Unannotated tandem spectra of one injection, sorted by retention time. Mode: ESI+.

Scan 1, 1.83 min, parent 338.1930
338.193/100;
102.093/51;
155.034/35;
128.108/32;
184.172/13;
206.154/12;
315.893/7;
128.099/6;
298.039/6;
129.891/6

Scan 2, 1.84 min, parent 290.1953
139.039/100;
123.044/53;
147.046/18;
165.057/17;
201.116/14;
207.068/14;
290.196/8;
161.061/5;
140.043/4;
267.884/4;
169.087/4;
251.079/3;
227.130/3;
179.072/3;
163.041/3

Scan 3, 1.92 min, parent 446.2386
446.238/100;
246.133/96;
202.107/87;
123.117/51;
145.050/34;
189.075/21;
247.141/15;
81.071/14;
84.082/12;
101.025/11;
203.114/11;
140.070/10;
102.093/6;
206.104/4;
124.121/4;
272.155/4;
223.891/3;
99.046/3

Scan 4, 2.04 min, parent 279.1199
279.120/100;
149.023/19;
120.082/5;
97.066/5;
87.045/5;
223.096/4;
228.916/2;
218.932/2;
256.910/2;
263.094/2;
150.028/2;
200.921/2;
205.086/2;
115.076/2;
123.118/2;
274.924/2;
139.052/2;
123.082/2

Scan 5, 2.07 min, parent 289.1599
289.162/100;
139.039/67;
123.044/42;
90.977/31;
220.938/13;
165.057/11;
147.046/10;
207.068/8;
169.089/4;
207.140/4;
267.886/4;
99.045/3;
237.912/3;
121.102/3;
150.114/3;
209.156/3;
151.040/2;
161.061/2

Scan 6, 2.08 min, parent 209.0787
209.082/100;
149.060/36;
193.134/29;
203.938/26;
123.082/21;
109.066/18;
149.098/18;
192.105/18;
133.103/17;
177.057/17;
151.114/16;
99.045/15;
95.087/14;
81.071/13;
84.961/11;
135.081/10;
167.072/8;
107.087/8

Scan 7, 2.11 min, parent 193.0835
135.044/100;
193.084/68;
170.973/18;
133.065/12;
107.960/11;
102.093/10;
89.061/9;
161.062/9;
107.051/9;
142.980/9;
109.960/8;
169.976/8;
105.071/8;
135.082/7;
141.981/6;
133.102/4;
123.118/3;
141.971/3

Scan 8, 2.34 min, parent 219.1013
219.105/100;
189.091/84;
201.091/33;
174.068/30;
159.080/23;
131.086/17;
190.094/15;
90.977/13;
129.070/11;
141.070/10;
175.074/10;
157.065/9;
169.067/9;
186.067/8;
191.107/7;
202.097/5;
156.076/5;
158.073/5

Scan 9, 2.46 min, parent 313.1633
313.162/100;
181.083/45;
133.065/44;
149.060/26;
183.063/25;
123.042/16;
102.093/13;
255.120/13;
151.041/12;
195.100/9;
138.067/7;
95.048/7;
237.094/6;
123.118/6;
211.078/6;
202.110/5;
120.082/5;
81.071/4

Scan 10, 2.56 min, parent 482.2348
482.235/100;
299.074/81;
102.092/69;
181.049/65;
128.107/40;
153.127/19;
300.077/14;
140.068/12;
151.041/10;
184.172/9;
231.069/5;
84.082/5;
115.040/5;
137.061/5;
182.054/3;
103.095/3;
298.207/3;
151.029/3

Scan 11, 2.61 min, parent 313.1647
313.162/100;
181.083/45;
183.063/34;
133.066/30;
151.041/22;
149.060/19;
216.123/15;
123.043/14;
277.122/11;
138.065/10;
195.099/7;
255.120/7;
211.075/7;
95.048/6;
102.093/6;
237.094/6;
123.118/5;
249.094/5

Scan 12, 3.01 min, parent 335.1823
335.182/100;
101.061/3;
102.092/3;
181.052/3;
123.118/3;
81.071/2;
97.066/2;
123.082/2;
107.087/2;
115.076/2;
99.045/2;
85.066/2;
279.159/2;
221.080/2;
113.061/2;
149.072/2;
121.103/2;
109.066/2

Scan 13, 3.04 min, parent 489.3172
102.092/100;
489.317/56;
123.118/16;
184.170/8;
84.082/6;
302.201/5;
103.096/5;
81.071/4

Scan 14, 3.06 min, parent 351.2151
351.220/100;
235.094/32;
293.141/9;
202.107/7;
123.119/6;
236.101/6;
230.144/5;
81.071/5;
277.109/4;
102.093/4;
143.096/4;
333.208/2;
235.072/2;
191.125/2;
99.045/2;
217.084/2;
90.978/2;
145.051/1

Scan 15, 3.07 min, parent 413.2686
413.274/100;
140.070/18;
125.097/13;
301.145/11;
109.066/8;
81.071/7;
140.109/7;
99.046/7;
102.093/7;
202.109/6;
89.061/6;
123.043/6;
209.120/6;
123.082/5;
123.118/5;
107.087/5;
95.051/5;
223.130/5

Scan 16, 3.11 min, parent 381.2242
267.125/100;
123.043/65;
99.045/39;
209.081/30;
181.087/24;
123.082/22;
101.061/22;
195.101/21;
97.066/21;
83.050/21;
206.147/19;
95.050/18;
123.119/18;
202.110/18;
267.100/18;
299.854/17;
325.170/17;
263.891/17

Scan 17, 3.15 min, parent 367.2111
367.209/100;
251.130/10;
349.205/10;
123.043/8;
295.153/5;
309.170/5;
90.978/4;
179.107/4;
81.071/4;
99.045/4;
123.118/3;
83.051/3;
181.086/3;
202.110/3;
331.194/3;
97.066/3;
197.080/3;
197.118/3

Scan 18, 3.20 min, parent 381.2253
381.230/100;
123.042/65;
251.129/38;
99.046/37;
115.041/27;
193.086/26;
323.188/15;
83.050/14;
215.129/11;
223.097/11;
140.070/10;
181.085/10;
265.145/10;
133.051/10;
209.080/9;
81.071/9;
336.902/8;
123.118/8

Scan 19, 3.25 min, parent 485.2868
102.092/100;
485.292/20;
140.068/17;
123.118/12;
184.172/10;
128.108/5;
84.082/4;
95.087/4;
103.096/4;
302.201/3;
325.146/3

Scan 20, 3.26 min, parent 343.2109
102.092/100;
181.049/96;
123.118/59;
202.107/46;
163.076/41;
107.051/33;
81.071/29;
95.087/24;
143.096/23;
145.052/23;
99.046/21;
244.176/20;
131.050/16;
182.055/15;
84.082/12;
89.061/11;
105.035/10;
85.066/10

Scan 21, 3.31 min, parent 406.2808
251.125/100;
102.093/27;
101.061/22;
293.141/16;
99.045/15;
81.071/14;
202.108/11;
123.118/9;
123.082/9;
97.066/9;
95.087/8;
99.082/7;
211.135/6;
107.087/6;
143.096/6;
111.082/6;
252.131/5;
225.831/5

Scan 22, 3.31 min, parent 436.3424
149.023/100;
167.036/17;
202.111/13;
150.028/10;
143.096/6;
123.118/6;
123.081/4;
140.070/3;
99.045/3;
77.993/3;
243.151/3;
90.978/3;
99.082/3

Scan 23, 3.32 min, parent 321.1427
146.982/100;
221.055/47;
203.047/19;
198.969/15;
143.072/14;
127.076/9;
81.071/9;
99.082/8;
99.045/8;
202.110/8;
216.981/8;
299.061/7;
85.066/7;
123.043/6;
109.066/6;
273.045/6;
141.089/5;
123.118/5

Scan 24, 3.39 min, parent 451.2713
451.271/100;
140.070/10;
335.188/9;
89.061/4;
335.150/4;
123.118/4;
433.260/3;
434.263/3;
393.232/3;
107.087/3;
97.066/3;
101.061/2;
112.047/2;
123.082/2;
394.242/2;
223.135/2;
142.927/2;
185.953/2

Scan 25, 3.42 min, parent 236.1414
142.123/100;
236.141/80;
136.052/63;
138.049/15;
96.021/8;
123.117/7;
143.126/7;
180.079/6;
137.056/5;
213.923/4

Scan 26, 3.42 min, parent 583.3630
216.123/100;
583.364/94;
369.238/63;
123.118/61;
202.110/30;
102.093/28;
370.247/17;
159.067/17;
84.082/17;
81.071/16;
168.140/16;
217.128/14;
184.075/13;
140.069/11;
124.122/7;
99.045/6;
359.157/5;
89.061/5

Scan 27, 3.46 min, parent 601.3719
102.092/100;
601.369/74;
123.119/17;
215.131/15;
200.166/9;
81.071/6;
140.070/6;
84.082/5;
89.061/5;
215.959/4;
103.096/4;
139.998/4;
128.108/4;
215.111/4;
583.962/3;
216.123/3;
83.922/3

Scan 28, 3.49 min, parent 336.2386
193.083/100;
95.087/79;
123.118/70;
202.110/53;
85.066/52;
102.092/48;
125.097/29;
81.071/26;
149.073/26;
115.076/24;
99.082/24;
99.045/21;
336.238/19;
180.023/17;
113.061/17;
101.061/16;
279.161/16;
165.092/16

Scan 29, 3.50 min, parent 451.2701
451.270/100;
393.229/14;
335.187/11;
140.069/6;
99.045/5;
102.092/5;
123.118/4;
433.266/4;
123.082/4;
97.066/4;
335.150/4;
153.093/3;
121.102/3;
157.087/3;
394.233/3;
167.108/3;
123.043/3;
303.335/3

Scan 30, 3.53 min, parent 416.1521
369.152/100;
213.036/49;
313.089/39;
167.070/35;
416.151/32;
370.155/21;
269.067/18;
181.052/14;
145.051/12;
99.046/12;
191.073/11;
173.061/6;
123.082/5;
123.118/4;
124.113/4;
115.040/3;
81.071/3;
125.097/3

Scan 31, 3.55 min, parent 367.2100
367.209/100;
123.082/7;
123.043/7;
81.071/7;
181.086/7;
90.978/7;
137.059/6;
99.045/5;
123.118/5;
102.092/5;
95.086/5;
125.097/4;
97.066/4;
119.086/4;
101.061/4;
267.162/4;
83.051/4;
165.092/4

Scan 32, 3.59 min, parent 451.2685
451.269/100;
335.189/15;
393.234/10;
140.069/7;
336.190/5;
335.151/4;
123.118/4;
97.066/4;
309.170/4;
101.061/4;
99.045/3;
251.128/3;
433.263/3;
123.082/3;
349.686/3;
394.232/3;
279.162/3;
116.998/3

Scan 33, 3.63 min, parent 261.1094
261.113/100;
90.977/15;
149.025/4;
175.029/2;
237.910/2;
159.119/2;
119.087/2;
79.954/2;
84.082/2;
203.073/2

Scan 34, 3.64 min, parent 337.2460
279.240/100;
234.182/83;
126.054/82;
212.201/67;
280.249/23;
235.186/18;
123.118/14;
209.081/11;
202.110/10;
102.093/10;
213.207/10;
291.114/9;
273.103/8;
149.072/5;
97.066/5;
81.071/5;
95.087/5;
123.082/4

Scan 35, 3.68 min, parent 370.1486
238.105/100;
191.104/70;
155.031/66;
370.153/34;
323.145/33;
124.087/20;
309.212/12;
179.107/11;
255.125/11;
123.043/10;
123.118/10;
202.110/9;
239.110/8;
324.153/8;
99.045/6;
192.110/5;
156.036/5;
183.065/5

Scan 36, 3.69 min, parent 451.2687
451.268/100;
335.182/39;
309.172/20;
251.125/16;
393.232/13;
336.192/12;
97.066/5;
123.118/4;
394.234/4;
140.070/4;
101.061/4;
81.071/3;
99.045/3;
202.109/3;
310.172/3;
207.101/3;
433.263/3;
209.256/3

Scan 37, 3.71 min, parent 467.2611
251.125/100;
252.133/19;
195.041/14;
309.172/10;
293.139/10;
123.043/9;
99.045/7;
140.069/7;
149.996/6;
233.117/6;
102.093/5;
207.103/5;
97.066/5;
157.088/5;
95.086/4;
123.117/4;
140.029/4

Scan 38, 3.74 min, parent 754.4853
754.485/100;
371.218/77;
202.107/66;
184.170/47;
324.216/32;
123.117/21;
372.228/18;
84.082/14;
654.406/14;
302.201/13;
81.071/12;
203.113/6;
325.225/5;
397.239/5;
145.051/5;
228.126/4;
162.077/4;
385.273/4

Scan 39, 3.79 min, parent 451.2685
451.268/100;
309.172/15;
251.127/7;
335.187/5;
81.071/5;
125.097/4;
442.816/4;
414.075/4;
235.097/3;
154.841/3;
209.079/3;
334.844/3;
238.877/2

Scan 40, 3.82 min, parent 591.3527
278.190/100;
279.193/20;
233.132/15;
91.055/7;
105.071/6;
117.071/5;
191.086/3

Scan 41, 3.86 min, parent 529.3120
529.311/100;
429.223/49;
260.112/32;
123.117/22;
430.227/15;
389.192/13;
382.222/11;
220.081/11;
81.071/8;
203.058/8;
99.045/7;
342.197/6;
140.069/6;
84.082/6;
85.066/5;
360.205/5;
184.170/4;
482.318/3

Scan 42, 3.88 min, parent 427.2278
213.040/100;
238.104/50;
123.118/25;
133.066/25;
202.110/24;
228.199/19;
191.107/19;
138.093/17;
265.126/16;
327.706/7;
171.141/7;
81.071/7;
381.157/7;
123.043/7;
125.097/7;
133.057/6;
283.135/6;
95.086/6

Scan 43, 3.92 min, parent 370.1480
201.037/100;
370.148/68;
323.146/65;
123.118/63;
124.088/33;
183.029/12;
89.061/10;
181.085/9;
107.087/9;
81.071/8;
155.033/8;
123.082/7;
93.071/7;
95.086/6;
99.045/6;
309.211/6;
123.043/6;
80.986/6

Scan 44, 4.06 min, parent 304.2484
175.015/100;
231.078/97;
90.977/28;
287.146/17;
123.119/16;
232.084/14;
99.081/10;
113.060/9;
288.148/7;
133.066/6;
102.093/5;
83.087/5;
109.102/5;
202.110/4;
176.020/4;
81.071/4;
287.198/4;
89.123/3

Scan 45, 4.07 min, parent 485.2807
123.117/100;
102.093/66;
81.071/46;
316.180/42;
438.287/26;
140.145/20;
261.045/19;
118.087/14;
84.082/13;
99.045/13;
140.069/13;
119.087/12;
124.122/11;
419.971/11;
456.070/11;
227.130/10;
111.082/10;
191.980/9

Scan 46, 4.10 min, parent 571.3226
202.107/100;
571.321/28;
123.117/19;
145.052/16;
203.114/13;
81.071/4;
140.069/4

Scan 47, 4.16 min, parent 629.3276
202.110/100;
260.112/79;
629.326/61;
123.117/44;
102.093/26;
81.071/11;
145.051/10;
84.082/10;
261.119/9;
429.227/9;
140.069/7;
89.061/7;
288.923/6;
203.057/6;
158.941/6;
534.792/6;
203.112/6;
175.190/6

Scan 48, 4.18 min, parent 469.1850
469.184/100;
451.172/31;
133.065/25;
184.170/22;
452.186/20;
123.118/15;
423.185/15;
319.119/13;
140.070/12;
125.098/12;
102.092/10;
107.087/5;
189.114/5;
133.102/5;
84.082/4;
97.102/4;
227.130/4;
93.071/3

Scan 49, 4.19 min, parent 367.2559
367.255/100;
142.048/10;
140.070/6;
309.256/6;
226.220/4;
323.271/2;
309.173/1;
349.205/1;
123.043/1;
199.969/1;
95.050/1

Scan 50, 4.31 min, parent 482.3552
365.277/100;
140.068/35;
366.281/28;
307.271/24;
262.214/20;
126.053/20;
240.236/11;
308.275/6;
365.233/5

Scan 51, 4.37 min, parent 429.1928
133.065/100;
119.086/84;
134.068/13;
105.071/9;
135.082/8;
90.978/7;
120.091/7;
123.118/7;
123.083/6;
83.051/6;
107.087/5;
158.965/3;
147.066/3;
226.954/3

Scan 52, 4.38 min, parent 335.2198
123.118/100;
296.258/71;
167.108/52;
307.063/46;
202.109/43;
119.088/41;
97.102/38;
107.087/37;
277.147/32;
275.163/32;
277.178/32;
123.082/28;
102.092/28;
119.079/28;
164.951/28;
135.118/27;
109.066/27;
122.881/27

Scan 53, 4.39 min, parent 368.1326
199.021/100;
368.132/48;
321.130/47;
123.119/17;
124.089/14;
322.140/13;
81.071/10;
200.028/9;
266.252/8;
123.082/4;
95.087/4;
123.043/3

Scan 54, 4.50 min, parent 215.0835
159.023/100;
169.035/33;
95.050/23;
157.026/21;
80.949/10;
151.025/8;
84.961/6;
160.026/5;
173.063/5;
95.087/5;
182.068/5;
151.939/4;
81.071/4;
176.940/4;
85.066/3;
91.055/3

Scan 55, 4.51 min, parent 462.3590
462.357/100;
362.268/44;
219.174/19;
363.271/14;
266.175/12;
102.093/10;
133.066/6;
123.118/5;
306.212/5;
85.066/4;
322.243/4;
210.115/4;
250.158/4;
149.061/3;
81.071/3;
143.095/3;
220.181/2;
184.172/2

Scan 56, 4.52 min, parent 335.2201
335.219/100;
277.183/5;
123.118/3;
102.093/3;
149.072/3;
81.071/2;
261.188/2;
125.097/2;
317.213/2;
151.112/2;
263.163/2;
123.082/1;
94.944/1

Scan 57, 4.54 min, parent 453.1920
453.188/100;
413.266/44;
123.117/34;
140.069/9;
425.090/5;
168.140/5;
81.071/4;
123.043/4;
429.720/4;
266.018/4;
165.091/4;
93.071/4;
109.983/3;
120.926/3

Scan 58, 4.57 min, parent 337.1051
337.104/100;
296.155/9;
81.071/6;
149.073/6;
123.118/6;
130.978/5;
102.092/4;
153.108/4

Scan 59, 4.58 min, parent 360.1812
226.217/100;
227.222/10;
123.118/7;
99.045/4;
81.071/4;
184.136/4;
95.087/4;
163.078/4;
112.846/3

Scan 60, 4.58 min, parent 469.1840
469.183/100;
133.065/96;
171.138/68;
319.115/52;
134.068/11;
320.124/9;
151.077/6;
107.087/4

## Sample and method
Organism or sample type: Homo sapiens
MS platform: Q Exactive
Preparation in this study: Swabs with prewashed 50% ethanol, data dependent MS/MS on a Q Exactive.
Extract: 50% ethanol swab
Material: skin or object surface swab
Title: MS Group 4 Person 4.1 through 4.4
